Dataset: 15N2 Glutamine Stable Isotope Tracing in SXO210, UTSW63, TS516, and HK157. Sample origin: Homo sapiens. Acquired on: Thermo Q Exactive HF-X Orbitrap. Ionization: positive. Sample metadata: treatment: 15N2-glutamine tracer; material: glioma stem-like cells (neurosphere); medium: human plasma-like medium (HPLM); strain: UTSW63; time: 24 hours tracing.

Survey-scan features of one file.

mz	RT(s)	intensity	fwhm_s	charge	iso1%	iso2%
254.979	300	2.1e4	87	-	-	-
248.885	300	2.0e4	6	-	-	-
165.990	300	1.9e4	26	-	-	-
127.086	300	1.8e4	11	-	-	-
189.073	302	1.6e5	11	-	-	-
322.909	302	2.9e4	47	-	-	-
212.101	302	2.9e4	27	-	-	-
205.046	302	2.7e4	12	-	-	-
120.065	302	2.0e4	18	-	-	-
158.092	302	2.0e4	8	-	-	-
218.138	303	1.2e5	9	-	-	-
146.117	303	5.3e4	9	-	-	-
212.100	303	2.9e4	28	-	-	-
210.929	303	2.0e4	29	-	-	-
320.872	304	4.6e4	60	-	-	-
228.006	304	2.6e4	62	-	-	-
271.073	305	1.4e5	8	-	-	-
155.154	305	3.5e4	16	-	-	-
292.034	305	2.5e4	18	-	-	-
663.450	305	2.2e4	13	-	-	-
124.039	306	5.1e4	13	-	-	-
244.932	306	3.2e4	40	-	-	-
118.065	306	2.5e4	8	-	-	-
117.065	307	2.3e4	33	-	-	-
156.980	307	1.9e4	26	-	-	-
241.154	309	2.4e5	9	1	14	-
103.131	309	8.1e4	49	-	-	-
231.083	309	5.8e4	9	-	-	-
432.084	310	2.2e4	44	-	-	-
119.090	310	2.1e4	8	-	-	-
80.948	311	1.4e5	123	-	-	-
229.154	311	9.0e4	9	-	-	-
115.086	311	4.7e4	8	-	-	-
105.070	311	3.3e4	36	-	-	-
179.907	311	2.0e4	34	-	-	-
102.147	311	1.9e4	14	-	-	-
263.109	312	8.5e4	9	-	-	-
148.096	312	3.5e4	14	-	-	-
211.136	312	3.4e4	29	-	-	-
252.048	312	2.9e4	19	-	-	-
335.028	312	2.6e4	18	-	-	-
98.096	312	2.2e4	47	-	-	-
164.066	312	1.9e4	19	-	-	-
304.898	313	4.6e4	36	-	-	-
157.108	315	1.2e5	55	-	-	-
265.138	315	3.0e4	8	-	-	-
146.153	315	2.2e4	33	-	-	-
118.110	315	2.0e4	21	-	-	-
181.028	316	1.5e5	16	-	-	-
139.122	317	8.5e4	31	-	-	-
119.126	317	3.4e4	28	-	-	-
90.074	317	2.5e4	24	-	-	-
345.883	317	2.4e4	28	-	-	-
174.112	317	2.2e4	8	-	-	-
204.044	317	2.1e4	52	-	-	-
222.148	317	2.0e4	9	-	-	-
88.050	318	1.9e5	89	-	-	-
196.094	318	7.2e4	8	-	-	-
128.107	318	3.5e4	8	-	-	-
212.032	318	3.0e4	25	-	-	-
102.146	318	1.9e4	25	-	-	-
113.047	319	1.0e5	8	-	-	-
156.101	319	3.5e4	9	-	-	-
132.987	319	3.2e4	5	-	-	-
116.107	319	2.6e4	34	-	-	-
113.059	319	2.2e4	22	-	-	-
114.044	319	2.1e4	8	-	-	-
266.053	319	1.9e4	12	-	-	-
199.163	320	4.5e4	25	-	-	-
250.079	320	2.2e4	8	-	-	-
258.852	320	2.0e4	18	-	-	-
239.148	322	2.1e4	28	-	-	-
89.079	322	1.9e4	12	-	-	-
183.061	323	1.7e5	15	-	-	-
232.144	323	2.6e4	15	-	-	-
78.956	323	2.3e4	15	-	-	-
144.101	324	3.4e4	9	-	-	-
155.118	324	1.9e4	15	-	-	-
180.087	325	2.9e4	9	-	-	-
351.842	326	2.3e4	22	-	-	-
164.091	327	2.8e4	8	-	-	-
90.091	329	1.5e5	153	-	-	-
146.117	329	1.2e5	9	-	-	-
127.072	329	3.3e4	12	-	-	-
134.081	329	3.3e4	9	-	-	-
75.100	329	2.5e4	14	-	-	-
285.870	329	2.2e4	18	-	-	-
165.086	330	4.4e4	6	-	-	-
87.044	330	3.2e4	11	-	-	-
125.107	331	1.2e5	25	-	-	-
76.075	331	5.1e4	26	-	-	-
88.021	331	4.8e4	11	-	-	-
129.065	331	3.2e4	8	-	-	-
107.049	331	3.0e4	11	-	-	-
157.097	331	2.1e4	8	-	-	-
128.107	331	2.1e4	7	-	-	-
213.122	332	5.3e4	42	-	-	-
130.122	332	3.6e4	14	-	-	-
88.097	332	2.6e4	8	-	-	-
129.138	332	2.5e4	11	-	-	-
